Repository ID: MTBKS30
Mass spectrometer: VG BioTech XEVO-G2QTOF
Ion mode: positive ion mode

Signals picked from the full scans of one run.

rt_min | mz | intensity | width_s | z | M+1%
4.05 | 916.917 | 2.8e2 | 2 | - | -
4.05 | 207.132 | 1.8e2 | 2 | - | -
4.05 | 446.186 | 1.6e2 | 1 | - | -
4.05 | 225.148 | 1.5e2 | 8 | - | -
4.05 | 130.049 | 1.1e2 | 12 | - | -
4.05 | 916.255 | 2.7e2 | 3 | - | -
4.05 | 347.149 | 1.8e2 | 2 | - | -
4.05 | 209.158 | 1.7e2 | 3 | - | -
4.06 | 129.127 | 2.4e2 | 2 | - | -
4.06 | 734.536 | 1.5e2 | 2 | - | -
4.07 | 163.041 | 2.8e2 | 4 | - | -
4.07 | 184.983 | 1.8e2 | 10 | - | -
4.07 | 779.272 | 1.7e2 | 3 | - | -
4.07 | 141.087 | 1.1e2 | 2 | - | -
4.08 | 518.018 | 2.0e2 | 6 | - | -
4.08 | 301.043 | 1.3e2 | 3 | - | -
4.09 | 224.164 | 2.6e2 | 5 | - | -
4.09 | 143.040 | 2.3e2 | 7 | - | -
4.11 | 191.141 | 3.2e2 | 6 | - | -
4.11 | 950.120 | 3.0e2 | 5 | - | -
4.11 | 447.081 | 1.8e2 | 5 | - | -
4.12 | 447.094 | 3.0e2 | 8 | - | -
4.12 | 141.960 | 1.4e2 | 8 | - | -
4.16 | 643.165 | 2.8e2 | 7 | - | -
4.16 | 274.140 | 2.2e2 | 4 | - | -
4.16 | 182.984 | 2.1e2 | 12 | - | -
4.16 | 625.160 | 2.9e2 | 5 | - | -
4.16 | 292.157 | 2.7e2 | 4 | - | -
4.16 | 314.140 | 2.3e2 | 4 | - | -
4.16 | 274.150 | 1.3e2 | 5 | - | -
4.16 | 199.990 | 1.2e2 | 8 | - | -
4.17 | 548.031 | 1.2e2 | 5 | - | -
4.18 | 821.277 | 2.7e2 | 4 | - | -
4.18 | 169.978 | 2.7e2 | 12 | - | -
4.18 | 839.314 | 2.1e2 | 2 | - | -
4.18 | 308.092 | 1.2e2 | 5 | - | -
4.19 | 288.066 | 1.7e2 | 2 | - | -
4.19 | 449.059 | 1.2e2 | 4 | - | -
4.20 | 130.967 | 3.9e2 | 8 | - | -
4.20 | 315.136 | 3.6e2 | 4 | - | -
4.20 | 163.039 | 1.9e2 | 7 | - | -
4.20 | 653.166 | 1.2e2 | 2 | - | -
4.20 | 128.950 | 2.7e2 | 2 | - | -
4.20 | 835.259 | 2.5e2 | 2 | - | -
4.20 | 139.988 | 1.2e2 | 4 | - | -
4.21 | 836.266 | 2.5e2 | 4 | - | -
4.21 | 582.204 | 2.0e2 | 4 | - | -
4.21 | 613.213 | 1.8e2 | 3 | - | -
4.21 | 506.205 | 1.4e2 | 4 | - | -
4.21 | 202.953 | 1.2e2 | 9 | - | -
4.21 | 836.284 | 3.5e2 | 2 | 1 | 42
4.23 | 435.166 | 3.4e2 | 2 | - | -
4.23 | 145.050 | 1.9e2 | 2 | - | -
4.23 | 128.953 | 1.4e2 | 2 | - | -
4.24 | 625.178 | 2.0e2 | 3 | - | -
4.24 | 130.009 | 1.8e2 | 6 | - | -
4.24 | 102.012 | 1.4e2 | 4 | - | -
4.26 | 163.040 | 2.4e2 | 5 | - | -
4.26 | 414.240 | 1.6e2 | 3 | - | -
4.26 | 182.964 | 1.2e2 | 7 | - | -
4.26 | 128.946 | 1.2e2 | 4 | - | -
4.26 | 155.109 | 1.2e2 | 3 | - | -
4.27 | 224.164 | 1.9e2 | 5 | - | -
4.30 | 109.100 | 2.3e2 | 4 | - | -
4.30 | 591.155 | 2.1e2 | 4 | - | -
4.30 | 767.116 | 1.8e2 | 3 | - | -
4.30 | 225.145 | 1.6e2 | 6 | - | -
4.30 | 197.118 | 1.6e2 | 4 | - | -
4.31 | 501.215 | 3.4e2 | 5 | - | -
4.31 | 501.206 | 1.8e2 | 5 | - | -
4.31 | 237.146 | 1.4e2 | 7 | - | -
4.31 | 547.219 | 1.2e2 | 5 | - | -
4.32 | 765.144 | 2.1e2 | 4 | - | -
4.33 | 655.164 | 2.6e2 | 3 | - | -
4.33 | 181.125 | 1.7e2 | 6 | - | -
4.33 | 251.121 | 1.3e2 | 4 | - | -
4.35 | 137.094 | 2.8e2 | 7 | - | -
4.35 | 130.007 | 2.5e2 | 1 | - | -
4.35 | 533.204 | 1.2e2 | 3 | - | -
4.35 | 637.174 | 1.2e2 | 2 | - | -
4.35 | 149.132 | 1.5e2 | 5 | - | -
4.36 | 225.591 | 1.5e2 | 3 | - | -
4.36 | 137.098 | 3.0e2 | 3 | - | -
4.36 | 141.089 | 2.9e2 | 2 | - | -
4.36 | 303.050 | 1.9e2 | 4 | - | -
4.36 | 165.092 | 1.1e2 | 3 | - | -
4.37 | 173.132 | 1.5e2 | 3 | - | -
4.37 | 113.962 | 1.1e2 | 9 | - | -
4.38 | 405.129 | 4.0e2 | 6 | - | -
4.38 | 192.151 | 1.9e2 | 4 | - | -
4.38 | 643.166 | 1.5e2 | 2 | - | -
4.38 | 355.108 | 1.4e2 | 3 | - | -
4.38 | 563.198 | 2.9e2 | 4 | - | -
4.38 | 184.983 | 1.5e2 | 15 | - | -
4.38 | 197.116 | 1.5e2 | 5 | - | -
4.38 | 147.930 | 1.4e2 | 3 | - | -
4.38 | 102.014 | 1.1e2 | 3 | - | -
4.39 | 154.991 | 1.1e2 | 13 | - | -
4.39 | 159.964 | 1.1e2 | 6 | - | -
4.40 | 606.263 | 3.1e2 | 6 | 1 | 56
4.40 | 135.080 | 1.4e2 | 2 | - | -
4.40 | 112.516 | 1.3e2 | 1 | - | -
4.40 | 450.108 | 2.3e2 | 5 | - | -
4.40 | 143.038 | 2.0e2 | 7 | - | -
4.40 | 580.184 | 1.4e2 | 2 | - | -
4.40 | 579.190 | 3.4e2 | 4 | - | -
4.41 | 163.036 | 2.5e2 | 2 | - | -
4.41 | 182.986 | 2.2e2 | 4 | - | -
4.41 | 579.176 | 2.1e2 | 3 | - | -
4.42 | 317.065 | 3.8e2 | 4 | - | -
4.42 | 141.089 | 2.9e2 | 7 | - | -
4.42 | 181.120 | 1.9e2 | 2 | - | -
4.42 | 579.200 | 3.4e2 | 4 | 1 | 38
4.42 | 744.535 | 1.8e2 | 3 | - | -
4.45 | 128.950 | 3.8e2 | 4 | - | -
4.45 | 744.947 | 3.0e2 | 3 | - | -
4.45 | 745.146 | 2.9e2 | 4 | - | -
4.45 | 930.428 | 2.2e2 | 3 | - | -
4.45 | 143.034 | 1.9e2 | 3 | - | -
4.45 | 931.182 | 1.5e2 | 3 | - | -
4.45 | 611.156 | 1.3e2 | 5 | - | -
4.45 | 89.506 | 1.1e2 | 3 | - | -
4.45 | 583.218 | 2.5e2 | 3 | - | -
4.45 | 479.119 | 2.3e2 | 3 | - | -
4.45 | 745.537 | 1.6e2 | 4 | - | -
4.45 | 251.129 | 1.4e2 | 4 | - | -
4.46 | 745.132 | 2.5e2 | 4 | - | -
4.46 | 147.930 | 1.7e2 | 4 | - | -
4.46 | 163.147 | 1.4e2 | 3 | - | -
4.46 | 190.958 | 1.2e2 | 5 | - | -
4.47 | 219.120 | 1.5e2 | 2 | - | -
4.47 | 651.223 | 1.2e2 | 4 | - | -
4.47 | 199.987 | 1.2e2 | 5 | - | -
4.47 | 535.105 | 2.0e2 | 3 | - | -
4.47 | 611.175 | 1.9e2 | 3 | - | -
4.47 | 163.037 | 1.7e2 | 4 | - | -
4.48 | 565.217 | 3.0e2 | 2 | - | -
4.48 | 182.988 | 1.8e2 | 5 | - | -
4.48 | 251.124 | 1.2e2 | 5 | - | -
4.48 | 188.957 | 1.2e2 | 2 | - | -
4.49 | 143.042 | 1.8e2 | 5 | - | -
4.49 | 583.226 | 3.0e2 | 4 | - | -
4.49 | 233.116 | 2.1e2 | 7 | - | -
4.49 | 181.122 | 1.9e2 | 2 | - | -
4.50 | 435.128 | 3.1e2 | 4 | - | -
4.50 | 153.126 | 1.4e2 | 8 | - | -
4.50 | 211.124 | 1.2e2 | 2 | - | -
4.50 | 149.047 | 1.2e2 | 2 | - | -
4.50 | 837.287 | 1.2e2 | 6 | - | -
4.50 | 171.149 | 1.1e2 | 8 | - | -
4.51 | 224.166 | 1.4e2 | 3 | - | -
4.51 | 269.136 | 1.2e2 | 3 | - | -
4.52 | 836.265 | 2.6e2 | 3 | - | -
4.52 | 595.319 | 1.4e2 | 4 | - | -
4.53 | 627.183 | 2.0e2 | 4 | - | -
4.53 | 141.958 | 1.4e2 | 5 | - | -
4.54 | 371.206 | 3.8e2 | 4 | - | -
4.55 | 594.313 | 2.6e2 | 4 | - | -
4.56 | 154.991 | 2.0e2 | 4 | - | -
4.56 | 757.196 | 2.0e2 | 3 | - | -
4.59 | 169.977 | 3.9e2 | 6 | - | -
4.59 | 834.253 | 3.8e2 | 4 | - | -
4.59 | 301.069 | 2.5e2 | 3 | - | -
4.59 | 195.142 | 1.6e2 | 6 | - | -
4.59 | 188.955 | 1.4e2 | 5 | - | -
4.59 | 113.965 | 1.3e2 | 5 | - | -
4.59 | 465.130 | 2.4e2 | 4 | - | -
4.59 | 650.245 | 1.6e2 | 7 | - | -
4.59 | 102.015 | 1.2e2 | 6 | - | -
4.59 | 142.122 | 1.2e2 | 4 | - | -
4.60 | 465.144 | 1.3e2 | 2 | - | -
4.61 | 590.286 | 3.4e2 | 3 | - | -
4.61 | 287.054 | 1.6e2 | 4 | - | -
4.61 | 359.159 | 1.2e2 | 1 | - | -
4.61 | 90.506 | 1.2e2 | 1 | - | -
4.61 | 130.050 | 1.6e2 | 2 | - | -
4.61 | 609.165 | 1.3e2 | 2 | - | -
4.61 | 236.147 | 1.1e2 | 4 | - | -
4.61 | 186.955 | 2.3e2 | 3 | - | -
4.61 | 211.130 | 1.8e2 | 10 | - | -
4.62 | 625.163 | 2.3e2 | 4 | - | -
4.62 | 591.279 | 1.6e2 | 2 | - | -
4.62 | 182.985 | 2.1e2 | 8 | - | -
4.62 | 181.124 | 1.6e2 | 2 | - | -
4.62 | 163.038 | 1.6e2 | 6 | - | -
4.62 | 706.241 | 1.4e2 | 2 | - | -
4.62 | 215.108 | 1.2e2 | 4 | - | -
4.63 | 130.046 | 1.2e2 | 1 | - | -
4.63 | 625.153 | 2.2e2 | 3 | - | -
4.63 | 590.270 | 3.1e2 | 3 | - | -
4.63 | 389.160 | 2.2e2 | 2 | - | -
4.63 | 139.987 | 1.5e2 | 7 | - | -
4.63 | 130.009 | 3.2e2 | 2 | - | -
4.63 | 147.928 | 1.2e2 | 3 | - | -
4.63 | 153.129 | 1.2e2 | 3 | - | -
4.64 | 119.086 | 3.9e2 | 3 | - | -
4.64 | 167.143 | 1.2e2 | 3 | - | -
4.64 | 233.119 | 1.1e2 | 2 | - | -
4.64 | 130.006 | 3.6e2 | 10 | - | -
4.64 | 777.282 | 1.6e2 | 1 | - | -
4.64 | 155.109 | 1.2e2 | 1 | - | -
4.65 | 154.991 | 1.8e2 | 4 | - | -
4.65 | 211.127 | 1.6e2 | 1 | - | -
4.65 | 581.217 | 1.4e2 | 1 | - | -
4.65 | 243.082 | 1.7e2 | 3 | - | -
4.65 | 185.156 | 1.6e2 | 2 | - | -
4.65 | 184.986 | 1.4e2 | 3 | - | -
4.66 | 153.126 | 1.3e2 | 2 | - | -
4.66 | 149.931 | 1.2e2 | 3 | - | -
4.67 | 112.019 | 2.1e2 | 4 | - | -
4.68 | 128.951 | 3.7e2 | 4 | - | -
4.68 | 171.101 | 1.3e2 | 4 | - | -
4.68 | 186.959 | 3.1e2 | 3 | - | -
4.68 | 156.964 | 1.2e2 | 5 | - | -
4.69 | 590.281 | 2.7e2 | 2 | - | -
4.69 | 195.139 | 1.2e2 | 4 | - | -
4.69 | 188.955 | 1.1e2 | 2 | - | -
4.69 | 777.244 | 2.1e2 | 2 | 1 | 78
4.69 | 113.964 | 1.2e2 | 2 | - | -
4.69 | 224.160 | 1.1e2 | 2 | - | -
4.70 | 191.141 | 2.1e2 | 2 | - | -
4.70 | 185.118 | 1.3e2 | 2 | - | -
4.70 | 620.252 | 1.8e2 | 6 | - | -
4.70 | 777.263 | 1.7e2 | 2 | - | -
4.70 | 737.334 | 1.6e2 | 2 | - | -
4.71 | 606.280 | 1.4e2 | 5 | - | -
4.71 | 139.110 | 1.4e2 | 6 | - | -
4.71 | 816.263 | 1.3e2 | 4 | - | -
4.71 | 535.223 | 2.7e2 | 2 | - | -
4.71 | 609.156 | 1.8e2 | 7 | - | -
4.71 | 202.951 | 1.7e2 | 3 | - | -
4.71 | 545.196 | 1.4e2 | 5 | - | -
4.71 | 125.095 | 1.3e2 | 6 | - | -
4.72 | 169.088 | 1.3e2 | 2 | - | -
4.72 | 835.277 | 3.0e2 | 4 | 1 | 64
4.72 | 820.270 | 2.7e2 | 1 | - | -
4.72 | 130.010 | 2.6e2 | 3 | - | -
4.72 | 153.129 | 2.0e2 | 3 | - | -
4.72 | 643.168 | 1.9e2 | 4 | - | -
4.72 | 877.386 | 1.4e2 | 4 | - | -
4.73 | 224.163 | 2.1e2 | 5 | - | -
4.75 | 169.977 | 3.9e2 | 13 | - | -
4.75 | 1006.648 | 3.1e2 | 3 | - | -
4.75 | 692.243 | 2.3e2 | 3 | - | -
4.75 | 237.151 | 2.0e2 | 4 | - | -
4.75 | 154.992 | 1.7e2 | 5 | - | -
4.75 | 199.987 | 1.5e2 | 12 | - | -
4.75 | 147.929 | 1.2e2 | 3 | - | -
4.76 | 877.974 | 1.7e2 | 7 | - | -
4.76 | 570.259 | 1.7e2 | 3 | - | -
4.76 | 209.152 | 2.2e2 | 5 | - | -
4.76 | 731.656 | 1.2e2 | 4 | - | -
4.76 | 195.134 | 1.1e2 | 6 | - | -
4.77 | 163.040 | 2.3e2 | 7 | - | -
4.77 | 821.309 | 1.4e2 | 5 | - | -
4.77 | 731.815 | 1.1e2 | 3 | - | -
4.78 | 878.171 | 1.4e2 | 6 | - | -
4.78 | 1006.143 | 1.3e2 | 2 | - | -
4.78 | 877.773 | 1.2e2 | 7 | - | -
4.79 | 731.996 | 2.0e2 | 4 | - | -
4.79 | 128.953 | 1.9e2 | 8 | - | -
4.79 | 544.224 | 1.4e2 | 3 | - | -
4.81 | 433.109 | 1.9e2 | 6 | - | -
4.81 | 171.994 | 1.8e2 | 11 | - | -
4.82 | 130.003 | 1.6e2 | 5 | - | -
4.83 | 837.267 | 3.2e2 | 4 | - | -
4.83 | 663.249 | 1.4e2 | 4 | - | -
4.83 | 444.100 | 1.1e2 | 4 | - | -
4.84 | 130.966 | 3.2e2 | 19 | - | -
4.84 | 188.957 | 1.2e2 | 6 | - | -
4.85 | 186.959 | 2.2e2 | 8 | - | -
4.85 | 125.097 | 1.9e2 | 5 | - | -
4.85 | 810.339 | 1.4e2 | 3 | - | -
4.85 | 449.111 | 3.5e2 | 5 | - | -
4.86 | 110.021 | 2.2e2 | 3 | - | -
4.86 | 690.247 | 1.5e2 | 4 | - | -
4.89 | 650.223 | 3.6e2 | 3 | - | -
4.89 | 209.157 | 1.3e2 | 7 | - | -
4.89 | 155.105 | 1.1e2 | 10 | - | -
4.90 | 182.984 | 2.1e2 | 10 | - | -
4.91 | 553.244 | 1.7e2 | 4 | - | -
4.91 | 149.930 | 1.3e2 | 2 | - | -
4.91 | 545.195 | 1.1e2 | 3 | - | -
4.91 | 779.284 | 1.5e2 | 4 | - | -
4.91 | 655.169 | 1.4e2 | 3 | - | -
4.92 | 483.201 | 2.0e2 | 1 | - | -
4.92 | 771.210 | 1.4e2 | 2 | - | -
4.92 | 130.007 | 3.5e2 | 10 | - | -
4.92 | 505.207 | 3.1e2 | 3 | - | -
4.92 | 779.271 | 3.0e2 | 1 | - | -
4.92 | 428.199 | 2.4e2 | 3 | - | -
4.92 | 112.014 | 1.8e2 | 6 | - | -
4.92 | 181.123 | 1.2e2 | 4 | - | -
4.92 | 156.965 | 1.1e2 | 10 | - | -
4.93 | 133.100 | 2.3e2 | 2 | - | -
4.93 | 549.125 | 1.4e2 | 2 | - | -
4.93 | 780.259 | 1.1e2 | 2 | - | -
4.93 | 147.931 | 2.0e2 | 2 | - | -
4.93 | 163.035 | 1.9e2 | 7 | - | -
4.93 | 197.114 | 1.9e2 | 1 | - | -
4.93 | 421.190 | 1.5e2 | 1 | - | -
4.93 | 130.968 | 2.9e2 | 2 | - | -
4.93 | 609.163 | 2.3e2 | 3 | - | -
4.93 | 618.249 | 1.8e2 | 1 | - | -
4.93 | 440.196 | 1.4e2 | 1 | - | -
4.93 | 148.060 | 1.2e2 | 2 | - | -
4.94 | 457.212 | 3.0e2 | 4 | - | -
4.94 | 484.275 | 2.0e2 | 3 | - | -
4.94 | 110.019 | 3.9e2 | 8 | - | -
4.94 | 835.265 | 3.3e2 | 3 | - | -
4.94 | 186.955 | 2.5e2 | 6 | - | -
4.94 | 619.238 | 1.3e2 | 2 | - | -
4.94 | 192.144 | 1.3e2 | 1 | - | -
4.94 | 439.196 | 2.7e2 | 1 | - | -
4.94 | 143.042 | 2.6e2 | 2 | - | -
4.94 | 527.190 | 2.3e2 | 2 | - | -
4.94 | 495.159 | 2.0e2 | 2 | - | -
4.94 | 130.047 | 1.5e2 | 1 | - | -
4.94 | 139.988 | 1.4e2 | 6 | - | -
4.94 | 125.060 | 1.3e2 | 1 | - | -
4.94 | 762.273 | 1.1e2 | 2 | 1 | 60
4.95 | 154.988 | 2.4e2 | 1 | - | -
4.95 | 209.151 | 2.0e2 | 3 | - | -
4.95 | 184.983 | 1.9e2 | 2 | - | -
4.95 | 89.506 | 1.5e2 | 2 | - | -
4.95 | 125.096 | 1.4e2 | 2 | - | -
4.95 | 111.984 | 1.3e2 | 2 | - | -
4.95 | 581.196 | 3.0e2 | 3 | - | -
4.95 | 618.230 | 1.7e2 | 1 | - | -
4.95 | 102.013 | 1.6e2 | 7 | - | -
4.95 | 112.518 | 1.3e2 | 2 | - | -
4.96 | 582.210 | 1.5e2 | 1 | - | -
4.96 | 128.950 | 3.4e2 | 7 | - | -
4.96 | 186.953 | 3.0e2 | 2 | - | -
4.96 | 163.040 | 2.5e2 | 2 | - | -
4.96 | 102.010 | 1.5e2 | 2 | - | -
4.97 | 621.252 | 1.6e2 | 1 | - | -
4.97 | 211.171 | 1.2e2 | 2 | - | -
4.98 | 836.272 | 1.7e2 | 3 | - | -
4.98 | 153.127 | 1.6e2 | 2 | - | -
4.98 | 630.273 | 1.3e2 | 2 | - | -
4.98 | 211.132 | 1.4e2 | 3 | - | -
4.98 | 89.507 | 1.1e2 | 1 | - | -
4.98 | 620.256 | 2.4e2 | 1 | - | -
4.98 | 171.994 | 2.0e2 | 2 | - | -
4.98 | 195.996 | 1.7e2 | 3 | - | -
4.99 | 836.286 | 2.0e2 | 1 | - | -
4.99 | 163.044 | 1.5e2 | 1 | - | -
4.99 | 156.965 | 1.4e2 | 2 | - | -
4.99 | 102.034 | 1.2e2 | 3 | - | -
4.99 | 142.124 | 1.2e2 | 1 | - | -
5.00 | 609.166 | 2.0e2 | 2 | - | -
5.00 | 806.316 | 1.5e2 | 1 | - | -
5.00 | 591.153 | 1.3e2 | 2 | - | -
5.00 | 182.986 | 2.5e2 | 5 | - | -
5.00 | 449.113 | 2.2e2 | 1 | - | -
5.00 | 202.953 | 1.1e2 | 3 | - | -
5.00 | 163.036 | 2.4e2 | 2 | - | -
5.00 | 839.355 | 1.9e2 | 2 | - | -
5.00 | 224.159 | 1.6e2 | 2 | - | -
5.00 | 130.050 | 1.2e2 | 1 | - | -
5.01 | 835.270 | 1.9e2 | 2 | - | -
5.01 | 130.968 | 1.8e2 | 1 | - | -
5.01 | 805.280 | 1.7e2 | 1 | - | -
5.01 | 143.039 | 2.9e2 | 2 | - | -
5.01 | 609.178 | 2.6e2 | 1 | - | -
5.01 | 805.297 | 2.4e2 | 3 | - | -
5.01 | 839.327 | 1.7e2 | 1 | - | -
5.01 | 130.008 | 3.4e2 | 2 | - | -
5.01 | 188.957 | 1.7e2 | 2 | - | -
5.01 | 511.200 | 1.6e2 | 2 | - | -
5.01 | 442.735 | 1.2e2 | 2 | - | -
5.02 | 186.957 | 2.4e2 | 2 | - | -
5.02 | 778.254 | 2.1e2 | 1 | - | -
5.02 | 171.147 | 2.1e2 | 2 | - | -
5.02 | 155.106 | 1.6e2 | 9 | - | -
5.02 | 148.059 | 1.5e2 | 2 | - | -
5.02 | 112.017 | 3.5e2 | 2 | - | -
5.02 | 199.986 | 1.8e2 | 3 | - | -
5.02 | 778.271 | 1.2e2 | 2 | - | -
5.02 | 565.180 | 1.9e2 | 4 | - | -
5.03 | 169.121 | 1.9e2 | 2 | - | -
5.03 | 834.255 | 2.0e2 | 1 | - | -
5.03 | 225.151 | 1.4e2 | 4 | - | -
5.03 | 149.931 | 1.3e2 | 8 | - | -
5.03 | 545.199 | 1.1e2 | 2 | - | -
5.03 | 169.978 | 3.3e2 | 5 | - | -
5.03 | 184.983 | 2.3e2 | 1 | - | -
5.03 | 224.169 | 1.1e2 | 3 | - | -
5.03 | 586.234 | 1.1e2 | 2 | - | -
5.03 | 130.967 | 2.9e2 | 3 | - | -
5.03 | 154.992 | 1.9e2 | 1 | - | -
5.03 | 182.982 | 1.8e2 | 1 | - | -
5.03 | 143.037 | 1.4e2 | 3 | - | -
5.03 | 171.990 | 1.4e2 | 4 | - | -
5.04 | 195.133 | 2.8e2 | 1 | - | -
5.04 | 147.929 | 1.2e2 | 4 | - | -
5.04 | 153.126 | 1.4e2 | 12 | - | -
5.04 | 209.153 | 1.4e2 | 11 | - | -
5.07 | 1152.366 | 3.4e2 | 4 | - | -
